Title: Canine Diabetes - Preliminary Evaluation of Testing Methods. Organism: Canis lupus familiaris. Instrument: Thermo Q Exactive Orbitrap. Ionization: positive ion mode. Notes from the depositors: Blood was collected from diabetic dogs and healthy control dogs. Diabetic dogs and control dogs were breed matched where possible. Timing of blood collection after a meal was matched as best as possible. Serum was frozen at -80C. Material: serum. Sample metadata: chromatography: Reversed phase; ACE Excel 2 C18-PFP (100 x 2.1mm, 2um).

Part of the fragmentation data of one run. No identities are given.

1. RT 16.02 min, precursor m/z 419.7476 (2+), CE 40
```
[67.0546] 6
[71.0731] 21
[71.0858] 6
[81.0701] 8
[85.1011] 6
[86.0966] 100
[91.0542] 5
[98.9840] 7
[104.3627] 5
[107.0844] 4
[121.0015] 4
[124.9998] 33
[131.0002] 10
[140.9841] 20
[143.0000] 5
[154.9999] 5
[157.0159] 5
[163.0153] 18
[167.0005] 17
[181.0148] 5
[184.0729] 44
[189.0060] 8
[274.7906] 4
[334.1744] 6
[359.1676] 5
[430.6511] 5
[478.3268] 55
[479.3301] 8
```

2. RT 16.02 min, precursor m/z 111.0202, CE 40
```
[87.0036] 19
[88.0041] 82
[88.9739] 8
[89.0019] 19
[97.0097] 100
[98.0070] 40
[106.0146] 10
```

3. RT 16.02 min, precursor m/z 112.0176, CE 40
```
[64.0280] 12
[88.0041] 54
[89.0019] 29
[93.0150] 11
[97.0095] 100
[98.0073] 85
[99.0060] 15
[106.0151] 17
```

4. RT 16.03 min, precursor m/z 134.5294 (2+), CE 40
```
[80.9952] 4
[90.0005] 61
[90.5023] 7
[91.0005] 39
[98.5076] 4
[99.0060] 100
[99.5078] 6
[100.0058] 68
[101.5086] 21
[102.0105] 5
[102.5084] 18
[108.0111] 18
[109.0110] 6
[110.5138] 15
[111.5139] 8
[113.0163] 5
[114.0165] 6
[119.9569] 22
[120.9649] 9
[121.9566] 9
[122.9642] 6
[137.9675] 19
[139.9672] 8
[142.9725] 5
```

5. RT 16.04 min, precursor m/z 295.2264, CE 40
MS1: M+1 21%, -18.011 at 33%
```
[53.5215] 92
[58.6454] 87
[84.0407] 94
[86.1990] 93
[94.6558] 100
[181.1815] 97
[235.9744] 88
```

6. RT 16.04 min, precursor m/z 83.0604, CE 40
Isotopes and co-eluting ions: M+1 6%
```
[56.0498] 77
[83.0603] 100
```

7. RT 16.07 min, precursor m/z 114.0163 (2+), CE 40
```
[54.0342] 18
[56.0498] 12
[60.0446] 12
[68.0626] 10
[71.0291] 13
[73.0760] 10
[74.0602] 37
[80.0347] 10
[83.0606] 100
[84.0640] 12
[84.7959] 9
[90.0004] 75
[91.0009] 43
[95.0605] 10
[99.0059] 97
[100.0058] 61
[101.5090] 12
[119.3065] 9
[119.9572] 19
[121.9564] 11
[121.9655] 9
[137.9677] 17
[143.4515] 9
```

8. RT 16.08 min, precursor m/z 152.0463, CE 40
```
[78.9988] 6
[88.0040] 82
[89.0020] 21
[97.0095] 100
[98.0071] 27
[100.0142] 4
[106.0146] 11
[111.0201] 12
[112.0176] 3
[115.9637] 25
[116.9719] 10
[117.9594] 7
[133.9744] 17
[135.9696] 4
[138.9798] 5
```

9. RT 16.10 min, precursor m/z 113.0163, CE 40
```
[58.9014] 9
[72.0869] 9
[86.0388] 11
[89.0021] 56
[95.8958] 9
[98.0070] 100
[99.0060] 16
```

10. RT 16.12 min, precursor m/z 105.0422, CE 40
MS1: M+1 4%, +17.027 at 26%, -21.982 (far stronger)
```
[58.0653] 11
[60.0808] 12
[64.0160] 100
[96.0446] 7
[105.0448] 100
```

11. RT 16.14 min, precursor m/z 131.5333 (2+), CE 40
```
[88.0041] 59
[89.0019] 16
[97.0096] 100
[97.5114] 4
[98.0072] 26
[99.5121] 23
[100.5100] 6
[106.0146] 15
[107.0123] 4
[108.5175] 13
[115.9638] 22
[116.9719] 8
[117.9595] 6
[133.9745] 15
[138.9798] 5
```

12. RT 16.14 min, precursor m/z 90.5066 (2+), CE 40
```
[50.8401] 99
[52.9132] 95
[63.8644] 100
```

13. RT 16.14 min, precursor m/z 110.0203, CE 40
```
[69.0453] 14
[87.0041] 56
[88.0041] 96
[96.0096] 11
[97.0093] 100
```

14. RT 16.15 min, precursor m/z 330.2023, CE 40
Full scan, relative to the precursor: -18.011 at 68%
```
[83.0606] 75
[92.0836] 98
[103.0574] 46
[124.0866] 100
[148.0868] 53
[165.1139] 90
[207.1234] 67
[251.8022] 49
[263.8074] 55
```

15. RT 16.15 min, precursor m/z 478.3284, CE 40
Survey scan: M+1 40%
```
[71.0731] 35
[86.0966] 100
[124.9990] 29
[170.9006] 22
[478.3258] 80
```

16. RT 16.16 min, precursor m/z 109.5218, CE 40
```
[68.0496] 4
[69.0449] 18
[71.9404] 11
[72.9372] 7
[74.9978] 37
[84.0029] 19
[86.0066] 7
[87.0039] 100
[96.0091] 23
[98.0135] 15
```

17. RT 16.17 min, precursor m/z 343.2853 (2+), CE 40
```
[55.4829] 18
[57.0703] 17
[58.6118] 17
[81.1045] 21
[86.0967] 20
[92.0761] 87
[108.9374] 20
[109.0514] 18
[169.5473] 21
[184.0734] 100
[186.8776] 18
[264.2663] 39
[439.1419] 19
```

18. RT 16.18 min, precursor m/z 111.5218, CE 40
```
[66.0064] 4
[88.0040] 65
[89.0021] 22
[97.0095] 100
[98.0074] 42
[106.0147] 34
```

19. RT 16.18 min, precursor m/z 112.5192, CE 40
```
[56.9449] 4
[83.0605] 5
[89.0020] 44
[90.0007] 9
[98.0072] 100
[99.0064] 6
```

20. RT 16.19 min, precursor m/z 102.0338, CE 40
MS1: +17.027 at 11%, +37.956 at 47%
```
[59.0607] 25
[60.0447] 100
[61.0399] 8
[61.0479] 5
```

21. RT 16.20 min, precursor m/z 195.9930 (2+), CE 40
```
[51.9402] 18
[57.9254] 10
[62.3018] 10
[67.9355] 13
[68.3002] 13
[68.9426] 46
[102.9481] 25
[103.9552] 12
[125.9641] 25
[126.9714] 14
[143.9746] 42
[144.9830] 12
[149.9608] 50
[155.9743] 100
[172.9773] 17
[178.9901] 13
[359.0279] 13
```

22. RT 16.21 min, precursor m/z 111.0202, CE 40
```
[55.9077] 6
[88.0040] 77
[89.0019] 13
[97.0096] 100
[98.0074] 26
[106.0147] 12
```

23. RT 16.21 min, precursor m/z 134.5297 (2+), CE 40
```
[90.0005] 51
[90.5023] 4
[91.0005] 30
[98.5076] 4
[99.0060] 100
[99.5079] 7
[100.0058] 52
[100.5078] 7
[101.5086] 31
[102.0099] 4
[102.5082] 14
[108.0114] 11
[109.0112] 7
[110.5138] 13
[111.5136] 8
[113.0167] 6
[119.9572] 19
[120.9649] 8
[121.9565] 13
[122.9647] 6
[137.9674] 15
[139.9672] 8
[142.9736] 4
```

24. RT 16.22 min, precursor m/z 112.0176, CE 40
```
[66.0558] 9
[74.9262] 11
[88.0041] 59
[89.0018] 25
[97.0095] 100
[98.0072] 47
```

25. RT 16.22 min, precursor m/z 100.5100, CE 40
```
[59.0607] 21
[60.0447] 100
```

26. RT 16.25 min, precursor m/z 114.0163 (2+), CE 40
```
[54.0341] 13
[68.5834] 10
[70.0650] 13
[71.0291] 44
[73.0760] 19
[74.0600] 52
[76.9878] 11
[83.0604] 100
[83.8346] 9
[84.0636] 10
[90.0007] 71
[91.0006] 67
[92.0834] 22
[95.0613] 13
[97.0763] 11
[99.0061] 67
[100.0059] 80
[101.5092] 10
[119.9572] 21
[120.9650] 11
[121.9571] 14
[121.9655] 14
[131.0792] 9
[185.5076] 10
```

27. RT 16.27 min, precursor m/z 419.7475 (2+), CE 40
```
[60.4052] 7
[67.0545] 8
[67.4064] 6
[71.0731] 28
[71.0858] 11
[71.3021] 7
[75.7561] 6
[76.6546] 6
[86.0966] 100
[91.1736] 6
[95.0857] 7
[97.2470] 6
[107.8685] 6
[124.2049] 6
[124.9998] 36
[129.8876] 6
[131.0002] 8
[140.9848] 11
[155.0003] 6
[155.2220] 6
[163.0150] 14
[169.0155] 11
[184.0733] 38
[200.2552] 6
[235.3060] 7
[359.2451] 6
[478.3256] 67
[479.3304] 11
```

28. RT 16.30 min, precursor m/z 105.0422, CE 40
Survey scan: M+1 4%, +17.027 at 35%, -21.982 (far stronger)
```
[58.0655] 10
[60.0810] 8
[62.0232] 6
[64.0159] 100
[105.0447] 73
```

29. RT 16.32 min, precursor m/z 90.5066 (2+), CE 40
```
[52.3181] 85
[53.7553] 97
[54.9070] 94
[60.6294] 90
[74.8493] 82
[77.1387] 99
[95.9111] 96
[139.3215] 74
[149.7511] 85
[164.9882] 100
```

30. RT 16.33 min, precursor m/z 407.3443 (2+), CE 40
```
[57.0702] 10
[64.2757] 9
[67.5181] 8
[81.8973] 9
[82.0652] 9
[84.5321] 8
[86.0964] 78
[90.5165] 8
[124.9997] 40
[150.2085] 9
[184.0732] 100
[261.8511] 11
[264.2693] 12
[370.0121] 10
[478.3261] 13
[593.9865] 12
[692.9173] 11
```

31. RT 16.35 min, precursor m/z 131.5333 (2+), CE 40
```
[78.9988] 3
[88.0041] 56
[89.0018] 15
[97.0096] 100
[97.5114] 4
[98.0072] 27
[99.5121] 21
[100.5100] 7
[106.0146] 15
[107.0124] 4
[108.5174] 13
[109.5155] 3
[115.9638] 22
[116.9719] 9
[117.9594] 5
[133.9744] 14
[135.9696] 4
[138.9798] 3
```

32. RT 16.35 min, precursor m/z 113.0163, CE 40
```
[83.0605] 93
[89.0019] 71
[96.1345] 14
[98.0073] 100
[99.0057] 64
```

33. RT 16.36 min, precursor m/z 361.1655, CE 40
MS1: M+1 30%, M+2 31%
```
[62.0544] 83
[66.0385] 74
[116.0710] 87
[165.9929] 85
[178.2045] 76
[198.2168] 97
[207.8421] 85
[274.3336] 92
[281.9807] 86
[314.2883] 86
[324.1147] 100
```

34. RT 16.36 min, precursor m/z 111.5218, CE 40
```
[57.9352] 9
[81.9362] 6
[88.0043] 58
[89.0021] 28
[97.0096] 100
[98.0073] 40
[106.0147] 7
[107.0123] 6
```

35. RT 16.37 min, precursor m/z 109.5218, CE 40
```
[69.0447] 16
[71.9402] 9
[72.9370] 7
[74.9976] 29
[84.0028] 15
[86.0062] 3
[87.0040] 100
[96.0092] 26
[98.0136] 10
```

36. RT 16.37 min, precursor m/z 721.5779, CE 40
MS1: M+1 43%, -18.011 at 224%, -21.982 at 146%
```
[86.0966] 70
[124.9997] 20
[184.0736] 92
[191.9996] 12
[397.2738] 66
[467.3191] 13
[721.5856] 100
```

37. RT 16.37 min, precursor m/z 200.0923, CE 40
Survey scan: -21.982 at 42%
```
[117.9595] 63
[135.9703] 100
[200.0936] 83
```

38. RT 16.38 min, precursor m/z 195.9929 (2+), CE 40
```
[51.9402] 33
[59.2917] 21
[68.9426] 49
[85.9454] 32
[102.9478] 89
[114.9481] 26
[118.9427] 21
[119.6899] 24
[120.9581] 24
[125.9638] 92
[126.9719] 22
[143.9747] 37
[155.9744] 100
[167.9719] 28
[178.9901] 43
[214.3613] 22
[228.4638] 21
[231.1934] 22
```

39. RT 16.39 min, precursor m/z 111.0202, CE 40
```
[57.9024] 6
[81.0893] 6
[87.0040] 9
[88.0040] 57
[89.0018] 13
[97.0096] 100
[98.0073] 34
[99.0088] 6
[106.0147] 9
```

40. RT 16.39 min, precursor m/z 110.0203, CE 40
```
[60.9452] 10
[69.0449] 12
[69.9618] 10
[74.9975] 16
[84.0026] 11
[87.0040] 89
[88.0039] 73
[96.0091] 16
[97.0095] 100
[106.0145] 16
```

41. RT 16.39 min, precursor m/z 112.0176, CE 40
```
[88.0044] 29
[89.0022] 21
[97.0095] 100
[98.0077] 60
[98.0151] 10
```

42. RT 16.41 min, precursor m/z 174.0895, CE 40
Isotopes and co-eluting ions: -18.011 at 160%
```
[92.9037] 83
[110.9347] 61
[116.9722] 82
[174.0901] 100
```

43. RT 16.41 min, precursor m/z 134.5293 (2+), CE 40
```
[80.9957] 3
[90.0008] 59
[90.5023] 5
[91.0006] 32
[99.0059] 100
[99.5084] 8
[100.0058] 56
[101.5087] 21
[102.5086] 16
[108.0115] 11
[109.0113] 6
[110.5137] 14
[111.5139] 9
[113.0167] 5
[119.9572] 19
[120.9650] 8
[121.9570] 9
[122.9647] 4
[137.9673] 18
[139.9668] 8
[142.9736] 5
```

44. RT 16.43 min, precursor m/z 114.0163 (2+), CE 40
```
[54.0341] 13
[56.0497] 17
[57.0911] 8
[60.0445] 9
[71.0291] 52
[72.0810] 9
[73.0758] 13
[74.0599] 21
[83.0604] 100
[90.0006] 64
[91.0007] 57
[91.9998] 8
[92.0844] 14
[95.0602] 13
[96.0806] 12
[99.0059] 99
[100.0058] 45
[101.0161] 9
[108.0109] 12
[110.5139] 10
[119.9568] 21
[121.9571] 11
[121.9657] 14
[137.9677] 10
```

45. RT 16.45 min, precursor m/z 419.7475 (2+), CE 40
```
[67.0544] 5
[71.0733] 30
[71.0856] 9
[86.0966] 100
[92.0763] 10
[95.0853] 6
[98.9841] 7
[124.9998] 28
[131.0001] 9
[140.9844] 19
[154.9993] 6
[157.0160] 6
[163.0160] 10
[167.0005] 7
[169.0146] 6
[174.9895] 6
[177.0069] 6
[184.0732] 50
[185.0113] 6
[189.0052] 7
[209.0095] 6
[334.1702] 7
[359.1696] 5
[389.8566] 5
[476.3094] 6
[478.3275] 65
[479.3311] 23
[616.6558] 5
```

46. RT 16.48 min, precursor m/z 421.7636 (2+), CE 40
```
[67.0545] 10
[69.0699] 6
[71.0728] 13
[83.0854] 9
[86.0964] 100
[95.0849] 7
[98.9841] 7
[104.1067] 6
[106.9798] 7
[116.9722] 8
[124.9997] 28
[130.9996] 11
[135.9786] 6
[143.0006] 7
[149.0227] 21
[159.0110] 7
[163.0153] 21
[174.9894] 13
[184.0733] 32
[189.0052] 11
[201.0042] 7
[203.0212] 7
[337.1673] 6
[478.3295] 9
[479.3300] 8
[506.3587] 37
[580.3192] 6
[695.5088] 7
```

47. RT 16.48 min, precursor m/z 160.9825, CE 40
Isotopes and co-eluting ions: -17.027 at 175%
```
[93.0446] 56
[120.0554] 100
[121.0640] 71
[132.9016] 56
[134.0715] 64
[142.9665] 64
```

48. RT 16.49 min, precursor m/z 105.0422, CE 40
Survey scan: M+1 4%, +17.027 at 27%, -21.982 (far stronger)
```
[58.0653] 8
[61.0400] 7
[64.0160] 100
[96.0447] 9
[105.0448] 83
```

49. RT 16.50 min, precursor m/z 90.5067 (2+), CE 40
```
[58.2578] 96
[63.0643] 95
[82.0555] 97
[97.5881] 93
[102.0985] 89
[108.9209] 100
```

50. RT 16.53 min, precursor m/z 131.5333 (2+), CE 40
```
[78.9986] 4
[88.0041] 61
[89.0018] 14
[97.0096] 100
[97.5115] 4
[98.0072] 24
[99.5121] 24
[100.5100] 6
[106.0146] 14
[107.0124] 4
[108.5175] 12
[115.9638] 23
[116.9719] 9
[117.9595] 5
[133.9745] 15
[138.9797] 5
```

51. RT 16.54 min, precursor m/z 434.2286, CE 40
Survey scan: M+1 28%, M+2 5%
```
[55.0546] 4
[59.0314] 27
[61.0107] 25
[62.9899] 6
[69.0700] 4
[73.0469] 13
[75.0262] 26
[77.0056] 5
[77.0417] 100
[78.0414] 3
[79.0210] 29
[86.0965] 5
[91.0575] 56
[93.0368] 60
[95.0158] 8
[100.0576] 8
[102.0367] 4
[105.0730] 10
[114.0731] 4
[116.0528] 4
[119.0885] 3
[411.2145] 18
[434.2286] 5
```
